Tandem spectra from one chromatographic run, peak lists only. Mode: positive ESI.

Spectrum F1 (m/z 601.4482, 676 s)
+++, above 30% of base peak | 345.2097, 346.2128, 363.2190
++, 10-30% | 343.1956, 364.2211
+, below 10% | 107.9626, 165.0828, 221.0822, 237.1300, 263.1301, 263.2354, 319.1924, 321.2129, 337.2070, 342.3044, 344.1993, 344.7316, 347.2172, 361.2067, 363.1290, 365.2065, 386.2368, 389.1523, 391.1718, 478.3206, 536.0975, 557.1612, 559.2819

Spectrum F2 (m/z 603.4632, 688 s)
+++, above 30% of base peak | 321.2097, 339.2198
++, 10-30% | 322.2139, 337.2056, 340.2236, 357.2296
+, below 10% | 121.1032, 133.0285, 137.1296, 159.1080, 169.0493, 239.2390, 260.1939, 305.2272, 319.1924, 320.1935, 323.2193, 323.2446, 338.2092, 341.2260, 341.2984, 343.2144, 345.2077, 346.2160, 353.1805, 355.2202, 358.2367, 359.2354

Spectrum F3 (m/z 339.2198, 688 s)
+++, above 30% of base peak | 321.2085, 322.2089, 339.2193
++, 10-30% | 127.0060, 133.1456, 142.9990, 145.0123, 156.9773, 157.0187, 165.0164, 171.1258, 173.0133, 175.9973, 176.9871, 177.0206, 185.0456, 190.9974, 193.0520, 199.0572, 206.1904, 221.0791, 223.0246, 232.1273, 257.2616, 296.2093, 313.2045, 319.1888, 337.1986

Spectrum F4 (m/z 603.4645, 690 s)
+++, above 30% of base peak | 321.2102, 339.2196
++, 10-30% | 322.2117, 340.2220, 357.2311
+, below 10% | 139.1109, 184.0760, 193.1293, 217.0757, 307.2484, 319.1959, 323.2079, 323.7968, 337.2024, 338.2083, 339.3218, 341.2217, 342.2442, 343.2077, 345.2039, 358.2330, 359.2455, 359.2894, 361.2151, 377.2192, 459.7761, 478.3137, 505.3496

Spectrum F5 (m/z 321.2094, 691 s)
+++, above 30% of base peak | 135.1149, 321.2090
++, 10-30% | 93.0671, 97.1036, 108.9053, 109.0965, 133.0009, 133.0975, 137.1155, 139.0777, 149.1300, 151.0438, 151.1465, 177.0867, 177.8875, 183.1094, 192.9606, 214.0863, 217.1637, 221.0760, 225.0710, 258.1208, 261.0484, 280.0352, 281.2188, 306.2426, 318.7990, 319.2011

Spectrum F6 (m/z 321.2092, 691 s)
+++, above 30% of base peak | 321.2090
++, 10-30% | 97.1017, 193.1060, 271.1317, 283.1647, 313.9987
+, below 10% | 107.0812, 110.9749, 112.0516, 121.1036, 123.1155, 136.0572, 147.0494, 153.0217, 154.0328, 163.1428, 167.0352, 185.0834, 187.0707, 191.1817, 192.9110, 199.0740, 223.0989, 237.1176, 255.1272, 263.0912, 280.9319, 307.2396

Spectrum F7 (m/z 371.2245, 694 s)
+++, above 30% of base peak | 371.2224
++, 10-30% | 86.8629, 104.0547, 132.0066, 141.0185, 153.1670, 163.0407, 169.0518, 190.0495, 193.0537, 194.8619, 204.0611, 209.0782, 211.9717, 216.9350, 217.0728, 239.0972, 251.1406, 301.1512, 304.1322, 312.8676, 318.1490, 323.2116, 327.2282, 331.2054, 332.2280, 339.2260, 344.2363

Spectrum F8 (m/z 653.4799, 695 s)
+++, above 30% of base peak | 371.2256
++, 10-30% | 345.2100, 358.7053, 369.2098, 372.2274, 373.2346, 389.2329, 391.2277
+, below 10% | 169.0933, 213.1527, 284.9459, 313.1599, 321.2135, 327.2801, 331.2186, 332.2350, 337.2124, 346.2182, 351.2270, 380.2544, 387.2201, 390.2329, 399.2318, 412.2159, 467.3607, 475.7753, 491.3595, 579.4589

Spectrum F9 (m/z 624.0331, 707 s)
+++, above 30% of base peak | 622.0289
++, 10-30% | 540.0060
+, below 10% | 289.9463, 329.9591, 331.9569, 351.9605, 393.9737, 415.9715, 455.9832, 475.9914, 476.9917, 477.9890, 541.0088, 558.0126, 559.0190, 624.0257

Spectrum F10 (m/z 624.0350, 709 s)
+++, above 30% of base peak | 622.0295
++, 10-30% | 540.0053
+, below 10% | 125.9917, 245.9388, 246.9215, 269.9363, 274.9322, 289.9416, 290.0102, 331.9531, 351.9576, 393.9700, 413.9756, 415.9709, 455.9850, 457.9879, 475.9961, 476.9987, 477.9921, 478.9910, 541.0078, 558.0146, 559.0139, 624.0354

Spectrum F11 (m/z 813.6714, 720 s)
+++, above 30% of base peak | 184.0726
++, 10-30% | 125.0006, 627.5274
+, below 10% | 98.9856, 120.0781, 166.0583, 185.0778, 186.0763, 275.0684, 280.1485, 298.0336, 377.9695, 409.6740, 414.8140, 456.1559, 458.4030, 492.9399, 537.5356, 610.8254, 625.0687, 629.0756, 631.5339, 659.6123, 663.2156, 679.2565, 716.4554, 753.4524, 811.5954

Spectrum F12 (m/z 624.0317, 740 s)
+++, above 30% of base peak | 622.0291
++, 10-30% | 540.0063
+, below 10% | 289.9413, 290.9285, 329.9607, 331.9535, 349.9631, 353.9583, 393.9668, 395.9691, 413.9740, 415.9725, 416.9629, 455.9859, 457.9789, 475.9924, 477.9858, 478.9909, 541.0051, 558.0170, 624.0302

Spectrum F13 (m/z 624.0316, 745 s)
+++, above 30% of base peak | 622.0282
++, 10-30% | 540.0048
+, below 10% | 228.9903, 269.9334, 274.9314, 289.9394, 331.9526, 333.9550, 351.9560, 353.9541, 391.9719, 393.9703, 413.9745, 414.9641, 415.9673, 435.9812, 455.9871, 457.9800, 475.9949, 477.0025, 477.9899, 478.9930, 541.0054, 542.0048, 558.0126, 624.0345

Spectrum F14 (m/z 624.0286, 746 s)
+++, above 30% of base peak | 622.0288
++, 10-30% | 540.0033
+, below 10% | 204.9721, 208.9679, 267.9395, 289.9431, 290.9283, 291.9388, 311.9517, 329.9600, 331.9552, 333.9520, 351.9569, 373.9609, 393.9717, 411.9871, 413.9772, 415.9704, 455.9861, 457.9786, 475.9951, 477.9868, 541.0057, 558.0166, 624.0367

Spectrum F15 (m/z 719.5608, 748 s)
+++, above 30% of base peak | 184.0734
++, 10-30% | 124.9973, 185.0789
+, below 10% | 97.0958, 127.9498, 176.9995, 199.1022, 277.2247, 279.2633, 280.2687, 283.2352, 295.9759, 308.3047, 309.2594, 337.2747, 346.8669, 359.2142, 393.1789, 408.0566, 430.5049, 488.8161, 511.9933, 524.4066, 564.4569, 676.9197, 692.1346, 699.3000, 719.5585

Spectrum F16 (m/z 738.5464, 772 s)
+++, above 30% of base peak | 184.0706, 738.5464
++, 10-30% | 95.0902, 124.9954, 173.0762, 185.0754, 186.0739, 264.2584, 282.2740, 283.2754, 313.2798, 328.2928, 383.3009, 402.8510, 409.2555, 453.5459, 469.2560, 476.3574, 496.3353, 519.5005, 555.4243, 555.5162, 597.4872, 618.5184, 638.6565, 677.5206, 681.4684, 735.4792

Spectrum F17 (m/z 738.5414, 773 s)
+++, above 30% of base peak | 184.0729, 738.5472
++, 10-30% | 86.0948, 146.9819, 177.0180, 186.0816, 204.1835, 219.0067, 242.8398, 245.1559, 256.0692, 322.1090, 335.3221, 337.8634, 381.8567, 392.2284, 419.8844, 427.0515, 435.8567, 451.0359, 462.3063, 487.3665, 507.4774, 539.2540, 555.5190, 672.2985, 716.4454, 734.5586

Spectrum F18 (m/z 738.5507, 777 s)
+++, above 30% of base peak | 184.0725, 185.0766, 738.5416
++, 10-30% | 124.9994, 132.0982, 164.0079, 182.8942, 270.9680, 284.8453, 317.2058, 323.0027, 334.8522, 354.1813, 465.2337, 504.8090, 509.3219, 530.9856, 533.6350, 537.5916, 548.8633, 555.5464, 556.6211, 568.6494, 576.5024, 681.4379, 682.4978, 717.5535, 735.5534

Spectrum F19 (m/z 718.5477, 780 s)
+++, above 30% of base peak | 184.0728
++, 10-30% | 264.2667, 538.5191
+, below 10% | 149.1274, 185.0755, 186.0948, 261.0970, 265.2641, 266.2876, 282.2816, 313.2719, 339.2902, 389.2699, 441.1619, 506.4889, 518.4860, 519.4911, 520.5097, 536.4910, 537.5033, 539.5142, 547.4698, 556.5167, 557.5651, 574.3394, 647.2707, 715.4628, 716.4583

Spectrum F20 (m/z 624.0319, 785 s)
+++, above 30% of base peak | 622.0277
++, 10-30% | 540.0054
+, below 10% | 287.9444, 290.9315, 291.9387, 311.9524, 331.9515, 351.9583, 352.9467, 353.9527, 373.9637, 391.9702, 393.9686, 394.9689, 413.9768, 415.9721, 455.9838, 457.9816, 475.9903, 477.9904, 478.9915, 495.9941, 541.0012, 558.0142, 624.0326

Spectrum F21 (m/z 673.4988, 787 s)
+++, above 30% of base peak | 391.2423, 673.4985
++, 10-30% | 108.0866, 127.0621, 169.0158, 184.0723, 227.0550, 261.0969, 269.1887, 335.2178, 341.0242, 392.2347, 422.0200, 671.4868
+, below 10% | 95.0883, 184.8968, 187.1443, 273.1674, 333.1645, 337.2309, 339.2889, 342.7538, 344.7981, 362.2231, 426.7842, 531.4681, 641.4158, 670.4806

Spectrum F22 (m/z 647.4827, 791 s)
+++, above 30% of base peak | 335.2192, 647.4802
++, 10-30% | 313.2724, 391.2421, 392.2540, 645.4615
+, below 10% | 126.0992, 133.1020, 147.1141, 251.0556, 256.7384, 269.1952, 277.1355, 314.2740, 319.2312, 333.2015, 336.2184, 353.2642, 433.7153, 447.2904, 491.3906, 507.3616, 508.3994, 533.4004, 547.4167, 549.3854, 595.9984, 607.5103

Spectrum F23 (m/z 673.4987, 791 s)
+++, above 30% of base peak | 335.2198, 673.4986
++, 10-30% | 391.2438, 670.4730, 671.4902
+, below 10% | 91.9950, 124.1157, 126.0567, 185.0131, 204.0868, 214.9639, 264.1253, 264.2579, 266.2514, 273.1345, 309.0180, 329.2780, 334.2036, 336.2225, 339.2775, 387.8067, 392.2390, 392.2796, 473.9886, 501.3582, 515.3537, 534.4052, 554.2429

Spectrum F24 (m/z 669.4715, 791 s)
+++, above 30% of base peak | 333.1982, 669.4667
++, 10-30% | 198.9955, 201.0982, 268.1057, 284.8079, 314.2705, 335.2177, 336.2248, 337.2653, 361.2881, 361.7686, 374.1643, 389.2232, 391.2501, 391.3105, 465.3581, 478.5186, 491.3200, 531.3681, 543.5142, 554.0274, 622.0337, 623.0290
+, below 10% | 241.1309, 265.2521, 375.2415, 666.4697

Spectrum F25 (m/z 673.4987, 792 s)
+++, above 30% of base peak | 673.4984
++, 10-30% | 335.2190, 671.4812
+, below 10% | 95.0841, 144.0625, 147.1178, 195.0983, 227.1242, 270.1954, 281.3427, 311.2577, 333.1909, 333.2171, 336.2222, 337.2207, 339.2866, 340.2878, 391.2437, 415.2582, 422.7604, 452.1823, 529.8443, 533.3895, 559.3996, 637.4702, 670.4705, 670.5453, 671.4155

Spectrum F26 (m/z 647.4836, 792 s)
+++, above 30% of base peak | 645.4678, 647.4833
++, 10-30% | 333.2032, 335.2159, 389.2278, 391.2448
+, below 10% | 158.9826, 159.0027, 161.1379, 214.1448, 252.2712, 257.2489, 266.2776, 313.2727, 334.2063, 336.2265, 337.2127, 364.2449, 390.2307, 392.2505, 401.2312, 435.2919, 508.3657, 531.0682, 533.3758, 547.4075, 589.4429, 644.4569

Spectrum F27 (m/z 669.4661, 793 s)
+++, above 30% of base peak | 128.9558, 308.3747, 333.2049, 335.2214, 339.2368, 357.8954, 362.2156, 375.2450, 389.2328, 391.2438, 484.2127, 516.7147, 622.0447, 624.8355, 669.4661
++, 10-30% | 135.1164, 147.1122, 164.0105, 189.1262, 221.1858, 222.0954, 262.2527, 262.8250, 339.2922, 351.2435, 478.3407, 479.3302, 540.0197

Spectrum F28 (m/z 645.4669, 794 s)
+++, above 30% of base peak | 645.4666
++, 10-30% | 313.2771, 333.2045, 335.2162, 389.2286, 391.2455, 392.2522
+, below 10% | 124.1180, 135.0054, 135.0794, 147.9462, 163.1069, 186.8967, 229.2106, 258.2488, 264.0640, 285.2418, 311.2753, 314.2794, 334.2077, 367.2411, 389.3408, 390.2358, 508.3634, 533.3685, 599.9846, 635.6425, 643.4464

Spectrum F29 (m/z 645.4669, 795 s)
+++, above 30% of base peak | 645.4672
++, 10-30% | 333.2039, 389.2312
+, below 10% | 106.8507, 109.0966, 109.9924, 125.1290, 135.0031, 184.0697, 195.1016, 241.1650, 259.2607, 275.2108, 293.2164, 294.2120, 313.2747, 314.2775, 334.2076, 335.2243, 336.2267, 371.8199, 389.1759, 390.2207, 392.2393, 417.2746, 453.1393, 560.4971, 643.4507

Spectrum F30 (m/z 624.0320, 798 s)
+++, above 30% of base peak | 622.0282
++, 10-30% | 540.0059
+, below 10% | 247.9360, 274.9298, 289.9469, 313.2776, 329.9553, 331.9552, 351.9629, 353.9526, 393.9727, 413.9759, 415.9679, 455.9846, 475.9923, 477.9920, 478.9937, 541.0084, 542.0284, 558.0193, 624.0350

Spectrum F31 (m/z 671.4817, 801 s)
+++, above 30% of base peak | 333.2032, 671.4863
++, 10-30% | 311.2550, 335.2143, 669.4838
+, below 10% | 95.0903, 107.0828, 137.1273, 149.1357, 155.0102, 235.9486, 243.9547, 318.1991, 334.2062, 339.2764, 339.3083, 341.2927, 347.1181, 364.2563, 365.1267, 389.2289, 391.2426, 417.2217, 418.1247, 478.3309, 487.3141, 490.3766, 533.4857

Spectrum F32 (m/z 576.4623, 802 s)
+++, above 30% of base peak | 104.9982, 531.4023
++, 10-30% | 161.0596, 167.0834, 241.2391, 273.1849, 274.1962, 277.2085, 291.1972, 292.2047, 345.2078, 346.2146, 374.3492, 403.2346, 478.3099, 573.4844
+, below 10% | 123.0110, 127.1451, 149.0254, 155.1465, 177.0207, 195.9192, 200.9459, 216.9176, 315.7754, 467.7226, 533.4043, 557.5183

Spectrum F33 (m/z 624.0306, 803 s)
+++, above 30% of base peak | 622.0294
++, 10-30% | 540.0033
+, below 10% | 245.9333, 246.9185, 274.9258, 289.9406, 291.9455, 292.9230, 293.2097, 313.1840, 331.9555, 351.9643, 373.9613, 393.9719, 413.9740, 415.9748, 455.9907, 457.9818, 475.9929, 477.9862, 478.9915, 494.0014, 541.0081, 558.0130, 624.0353

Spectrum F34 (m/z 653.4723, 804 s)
+++, above 30% of base peak | 317.2039, 653.4698
++, 10-30% | 177.1610, 318.2220, 338.2805, 463.2738
+, below 10% | 111.1118, 125.0784, 142.9752, 162.0157, 171.1024, 184.1100, 184.9860, 205.0346, 208.2073, 293.2226, 302.8115, 313.2763, 319.2293, 321.2273, 335.2674, 344.1147, 374.2374, 375.2276, 396.1996, 402.1202, 483.3808, 651.5716

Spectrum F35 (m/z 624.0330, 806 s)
+++, above 30% of base peak | 622.0286
++, 10-30% | 540.0048
+, below 10% | 267.9399, 289.9436, 290.9335, 291.9408, 309.9495, 313.2671, 331.9564, 351.9620, 352.0226, 393.9708, 413.9791, 414.9723, 415.9706, 416.9673, 455.9897, 475.9905, 477.9880, 478.9807, 541.0073, 558.0144, 622.1346, 624.0276

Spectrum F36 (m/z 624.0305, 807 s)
+++, above 30% of base peak | 622.0289
++, 10-30% | 540.0067
+, below 10% | 229.9223, 269.9950, 289.9412, 331.9511, 351.9572, 352.9375, 353.9512, 373.9648, 393.9708, 395.9666, 413.9730, 415.9737, 455.9933, 457.9832, 475.9924, 477.9899, 478.9845, 541.0042, 542.0092, 558.0175, 624.0313

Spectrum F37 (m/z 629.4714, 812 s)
+++, above 30% of base peak | 629.4700
++, 10-30% | 127.0823, 151.1369, 162.0893, 186.9974, 187.1090, 268.2850, 268.8199, 276.2037, 282.8301, 286.8339, 291.1925, 293.2671, 294.2080, 317.2044, 317.2484, 319.2250, 328.8232, 336.2668, 341.2044, 349.1244, 373.2367, 374.2362, 375.2316, 414.7905, 613.4665, 627.4202, 627.4650

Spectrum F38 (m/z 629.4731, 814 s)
+++, above 30% of base peak | 629.4726
++, 10-30% | 317.2087, 373.2340
+, below 10% | 133.1181, 137.1297, 149.1276, 169.1064, 222.9416, 249.9942, 251.2419, 264.0546, 279.2434, 293.2161, 313.2753, 314.2778, 318.2148, 319.2192, 331.1805, 336.2231, 347.1806, 347.2194, 348.2140, 352.9129, 358.1667, 374.2346, 375.2549, 459.0303, 627.4533

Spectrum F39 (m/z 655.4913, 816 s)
+++, above 30% of base peak | 319.2210, 655.4864
++, 10-30% | 228.9004, 285.8304, 289.9874, 299.0863, 301.2275, 313.2732, 317.2190, 322.2377, 341.3029, 347.1155, 369.7849, 373.2259, 431.7614, 516.1721, 590.7725, 653.4741
+, below 10% | 113.0991, 134.9985, 235.1697, 278.9443, 301.1999, 367.3319, 375.2483, 376.2385, 397.1076, 418.9879

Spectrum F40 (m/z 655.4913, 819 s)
+++, above 30% of base peak | 655.4903
++, 10-30% | 317.2069, 373.2386
+, below 10% | 133.9899, 149.1324, 168.1063, 173.1130, 185.8833, 206.0935, 303.8481, 313.1991, 319.1762, 319.2208, 320.2242, 323.3069, 337.2743, 339.2925, 356.2370, 374.2400, 375.2491, 387.1880, 387.7521, 389.1289, 503.1918, 504.8405, 531.2106, 628.7521, 653.4943

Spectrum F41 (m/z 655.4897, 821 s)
+++, above 30% of base peak | 655.4841
++, 10-30% | 317.2085
+, below 10% | 95.0825, 124.0848, 132.9850, 202.8690, 256.9203, 263.2367, 267.1681, 295.1413, 314.2848, 315.9523, 317.8655, 318.2195, 319.2240, 363.1253, 373.2452, 375.2510, 391.7479, 470.7405, 478.3361, 523.7599, 542.2532, 599.3804, 653.1530, 653.4642, 653.6312, 653.7177

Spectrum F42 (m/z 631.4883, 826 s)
+++, above 30% of base peak | 317.2075, 629.4688, 631.4848
++, 10-30% | 213.0191, 226.9453, 291.1950, 303.2307, 313.2725, 318.2063, 319.2240, 339.2850, 374.2351, 375.2529, 560.5084, 561.4813
+, below 10% | 97.1115, 147.1176, 158.9875, 167.1502, 180.9828, 209.1215, 261.2577, 263.2301, 278.0673, 278.2266, 314.2780, 374.1836, 561.5197

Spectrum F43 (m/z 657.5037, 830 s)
+++, above 30% of base peak | 319.2225, 655.4918, 657.5005
++, 10-30% | 317.2104, 320.2319, 375.2498, 655.5707
+, below 10% | 107.9645, 111.1160, 148.9306, 212.0558, 233.2719, 264.2681, 283.2720, 284.8149, 293.1374, 301.1686, 338.8811, 346.2334, 354.7957, 373.0064, 377.0429, 377.2623, 399.3712, 543.4677, 603.9346, 643.6655, 654.4247

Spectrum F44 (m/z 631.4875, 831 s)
+++, above 30% of base peak | 319.2176, 629.4700, 631.4898
++, 10-30% | 264.2708, 268.1382, 291.2019, 314.2787, 317.2026, 321.2332, 373.2328, 560.4949, 561.5073
+, below 10% | 117.9590, 123.1177, 123.9384, 179.1429, 209.1358, 213.1149, 283.9523, 285.9547, 313.2752, 335.2491, 339.2913, 466.2901, 473.4947, 567.9896, 615.4681, 629.5621

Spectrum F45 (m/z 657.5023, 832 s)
+++, above 30% of base peak | 655.4848, 657.5028
++, 10-30% | 319.2239, 320.2233, 373.2395, 375.2565
+, below 10% | 115.9637, 132.9780, 158.9574, 230.0519, 237.1422, 243.1066, 296.2635, 317.2481, 318.2148, 321.2772, 337.2673, 341.3071, 345.2453, 347.6939, 358.1023, 362.2722, 376.2691, 398.2543, 448.7099, 527.4919, 591.5125, 654.4144

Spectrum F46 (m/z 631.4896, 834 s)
+++, above 30% of base peak | 319.2262, 631.4918
++, 10-30% | 135.0030, 182.9049, 282.2780, 293.1988, 315.2874, 373.2377, 407.2850, 483.7966, 561.5031, 622.0425, 629.0811, 629.4717
+, below 10% | 183.1392, 190.9011, 264.2708, 277.2134, 294.2425, 306.1314, 320.2361, 335.2747, 337.2893, 339.2857, 396.0214, 399.0530, 561.5526, 628.0482

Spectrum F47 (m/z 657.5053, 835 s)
+++, above 30% of base peak | 655.4879, 657.5067
++, 10-30% | 317.2101, 318.2096, 319.2215, 320.2308, 401.2744
+, below 10% | 107.0482, 111.0783, 147.0807, 183.1310, 190.8131, 215.8869, 264.2578, 278.2166, 285.2752, 313.2762, 321.2434, 341.3108, 347.7867, 354.8144, 373.2355, 375.2590, 420.3166, 505.3409, 558.1196, 654.9388, 655.6623

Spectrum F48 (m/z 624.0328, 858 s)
+++, above 30% of base peak | 622.0286
++, 10-30% | 540.0074
+, below 10% | 125.9888, 266.9208, 269.9358, 289.9437, 290.9268, 311.9472, 331.9547, 333.9519, 351.9608, 373.9680, 393.9697, 394.9727, 414.9724, 415.9726, 455.9856, 475.9914, 477.9867, 541.0061, 558.0177, 624.0325

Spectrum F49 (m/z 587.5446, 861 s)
+++, above 30% of base peak | 587.5463
+, below 10% | 156.1347, 169.0003, 190.8981, 222.9891, 246.9574, 248.9160, 248.9757, 284.8118, 284.9630, 302.8359, 327.2229, 340.9876, 371.9466, 389.2152, 498.9728, 531.4124, 565.8151, 580.5571, 585.4026

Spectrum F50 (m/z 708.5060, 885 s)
+++, above 30% of base peak | 439.2037, 495.2650, 496.2678, 551.3284, 552.3315, 607.3908, 663.4548, 664.4562
++, 10-30% | 383.1418, 505.2255, 608.3941, 609.3920, 665.4647, 705.4626
+, below 10% | 184.0725, 320.1265, 432.0555, 495.4319, 551.4033, 551.4360, 553.3389, 607.1384, 612.4068, 705.8212, 706.1371, 706.4825, 706.6780, 706.7892

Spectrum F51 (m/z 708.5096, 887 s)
+++, above 30% of base peak | 495.2658, 496.2713, 551.3306, 607.3875, 608.3945, 663.4514, 664.4551
++, 10-30% | 439.2039, 552.3317, 609.3926, 665.4528
+, below 10% | 251.0466, 298.6979, 324.9016, 365.3858, 383.1323, 385.0765, 427.2578, 440.2114, 495.3346, 553.3326, 554.3355, 587.0930, 608.4584, 664.5803, 687.4888, 690.1423, 706.4930

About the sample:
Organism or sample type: Mus musculus
Instrument: maXis
Preparation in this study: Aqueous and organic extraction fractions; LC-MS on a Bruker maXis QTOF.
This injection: extract: aqueous
Data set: Mouse dataset
Keywords: Mouse
Repository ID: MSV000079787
